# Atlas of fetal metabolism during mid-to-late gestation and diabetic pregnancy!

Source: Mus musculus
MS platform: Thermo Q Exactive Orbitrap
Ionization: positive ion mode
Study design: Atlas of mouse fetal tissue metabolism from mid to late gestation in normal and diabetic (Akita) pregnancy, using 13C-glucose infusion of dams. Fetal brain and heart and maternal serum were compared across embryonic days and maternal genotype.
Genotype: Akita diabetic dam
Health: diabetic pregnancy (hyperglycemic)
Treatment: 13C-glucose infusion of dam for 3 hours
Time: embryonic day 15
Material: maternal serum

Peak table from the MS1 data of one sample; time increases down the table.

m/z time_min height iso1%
247.982 22.14 1.1e4 -
450.009 22.14 8.3e3 -
260.942 22.14 7.2e3 -
348.977 22.14 6.0e3 -
164.024 22.14 5.5e3 -
188.024 22.14 5.2e3 -
124.041 22.14 5.1e3 -
189.123 22.14 4.8e3 -
198.148 22.14 4.0e3 -
405.198 22.14 3.9e3 -
282.924 22.20 9.7e3 -
138.070 22.20 7.3e3 -
432.885 22.20 6.3e3 -
337.939 22.20 5.9e3 -
445.054 22.20 5.0e3 -
275.992 22.20 4.2e3 -
137.025 22.20 3.7e3 -
233.967 22.25 2.8e4 -
199.996 22.25 1.4e4 -
84.045 22.25 5.3e3 -
415.914 22.31 5.1e3 -
217.081 22.31 4.1e3 -
121.019 22.36 2.9e4 -
195.977 22.36 1.9e4 -
156.002 22.36 1.7e4 -
199.980 22.36 1.5e4 -
256.983 22.36 1.2e4 -
174.013 22.36 1.1e4 -
162.045 22.36 1.1e4 -
155.990 22.36 9.5e3 -
325.959 22.36 6.9e3 -
331.943 22.36 6.5e3 -
282.972 22.36 6.0e3 -
353.934 22.36 5.4e3 -
187.132 22.36 5.4e3 -
245.019 22.36 5.1e3 -
96.024 22.36 5.0e3 -
164.136 22.36 4.2e3 -
354.034 22.36 3.8e3 -
251.977 22.42 3.5e4 -
269.004 22.42 2.5e4 -
352.970 22.42 9.7e3 -
118.006 22.42 7.5e3 -
165.067 22.42 7.1e3 -
191.027 22.42 7.0e3 -
182.028 22.42 6.8e3 -
224.075 22.42 4.6e3 -
176.128 22.48 4.3e3 -
147.101 22.53 7.1e3 -
220.177 22.53 5.0e3 -
141.051 22.59 2.8e4 -
113.060 22.59 7.7e3 -
124.004 22.59 4.7e3 -
141.127 22.59 4.3e3 -
164.066 22.65 6.8e4 -
123.040 22.65 4.7e4 -
122.006 22.65 3.0e4 -
120.972 22.65 3.0e4 -
198.097 22.65 2.4e4 -
166.064 22.65 1.1e4 -
125.038 22.65 7.7e3 -
137.081 22.65 6.6e3 -
168.043 22.65 6.0e3 -
137.980 22.65 5.2e3 -
150.120 22.65 4.9e3 -
186.944 22.71 3.8e4 -
274.056 22.71 1.5e4 -
275.090 22.71 1.5e4 -
163.032 22.71 1.0e4 -
200.932 22.71 9.7e3 -
145.049 22.71 6.8e3 -
215.076 22.71 6.1e3 -
135.066 22.76 2.8e4 -
194.138 22.76 6.5e3 -
256.058 22.82 4.6e4 -
212.033 22.82 1.6e4 -
166.975 22.82 1.5e4 -
296.050 22.82 1.2e4 -
290.268 22.88 2.1e5 18
432.237 22.88 2.1e5 26
400.243 22.88 2.1e5 20
383.216 22.88 9.5e4 19
304.247 22.88 5.7e4 -
212.127 22.88 5.0e4 -
212.084 22.88 4.6e4 -
405.198 22.88 4.6e4 -
406.221 22.88 4.1e4 -
122.081 22.88 3.8e4 -
212.086 22.88 3.8e4 -
330.216 22.88 3.5e4 -
423.247 22.88 3.1e4 -
293.221 22.88 3.0e4 -
370.232 22.88 3.0e4 -
339.263 22.88 3.0e4 -
350.325 22.88 3.0e4 -
310.236 22.88 2.9e4 -
452.879 22.88 2.7e4 -
215.093 22.88 2.7e4 -
394.351 22.88 2.6e4 -
262.237 22.88 2.4e4 -
438.377 22.88 2.3e4 -
313.189 22.88 2.3e4 -
373.944 22.88 2.2e4 -
201.159 22.88 2.1e4 -
353.206 22.88 2.1e4 -
162.112 22.88 2.1e4 -
212.081 22.88 1.7e4 -
212.116 22.88 1.7e4 -
428.274 22.88 1.7e4 -
287.221 22.88 1.7e4 -
130.050 22.88 1.6e4 -
257.221 22.88 1.6e4 -
482.403 22.88 1.5e4 -
445.163 22.88 1.5e4 -
212.053 22.88 1.1e4 -
212.138 22.88 1.0e4 -
228.195 22.93 3.8e5 13
279.158 22.93 3.5e5 15
278.210 22.93 1.9e5 15
149.023 22.93 1.8e5 8
296.257 22.93 1.2e5 -
415.210 22.93 1.1e5 25
117.070 22.93 9.4e4 -
295.237 22.93 8.8e4 -
205.085 22.93 7.0e4 -
258.242 22.93 6.3e4 -
288.252 22.93 5.0e4 -
212.177 22.93 4.7e4 -
332.278 22.93 4.5e4 -
267.206 22.93 4.4e4 -
222.148 22.93 4.2e4 -
318.299 22.93 4.1e4 -
212.164 22.93 3.9e4 -
244.226 22.93 3.8e4 -
315.252 22.93 3.3e4 -
216.195 22.93 3.3e4 -
300.289 22.93 3.0e4 -
200.164 22.93 2.7e4 -
258.205 22.93 2.7e4 -
230.211 22.93 2.6e4 -
297.159 22.93 2.5e4 -
246.196 22.93 2.5e4 -
261.159 22.93 2.5e4 -
306.299 22.93 2.4e4 -
358.200 22.93 2.3e4 -
313.982 22.93 2.3e4 -
316.283 22.93 2.3e4 -
214.179 22.93 2.2e4 -
211.169 22.93 2.2e4 -
396.914 22.93 2.2e4 -
256.226 22.93 2.2e4 -
353.265 22.93 2.1e4 -
318.938 22.93 2.1e4 -
310.200 22.93 2.1e4 -
299.304 22.93 2.1e4 -
166.086 22.93 2.0e4 -
430.886 22.93 2.0e4 -
381.296 22.93 1.9e4 -
174.148 22.93 1.9e4 -
432.884 22.93 1.8e4 -
255.231 22.93 1.8e4 -
234.184 22.93 1.8e4 -
249.185 22.93 1.7e4 -
286.273 22.93 1.7e4 -
177.127 22.93 1.6e4 -
219.098 22.93 1.6e4 -
161.096 22.93 1.6e4 -
146.117 22.93 1.5e4 -
545.997 22.93 1.5e4 -
223.169 22.93 1.4e4 -
283.262 22.93 1.4e4 -
294.205 22.93 1.4e4 -
265.190 22.93 1.3e4 -
232.190 22.93 1.2e4 -
335.156 22.93 1.1e4 -
188.164 22.93 1.1e4 -
212.078 22.93 1.0e4 -
268.103 22.93 8.3e3 -
192.159 22.93 8.1e3 -
237.195 22.98 2.8e5 14
238.179 22.98 1.3e5 -
250.179 22.98 9.4e4 18
158.154 22.98 9.2e4 -
224.200 22.98 8.6e4 -
228.232 22.98 6.8e4 -
330.169 22.98 6.7e4 23
338.340 22.98 6.4e4 25
272.257 22.98 6.2e4 -
200.200 22.98 5.6e4 -
210.185 22.98 5.1e4 -
212.060 22.98 4.9e4 -
220.169 22.98 4.2e4 -
212.174 22.98 3.9e4 -
186.185 22.98 3.7e4 -
447.912 22.98 3.1e4 -
231.116 22.98 3.0e4 -
212.105 22.98 2.9e4 -
375.936 22.98 2.9e4 -
225.195 22.98 2.8e4 -
400.886 22.98 2.6e4 -
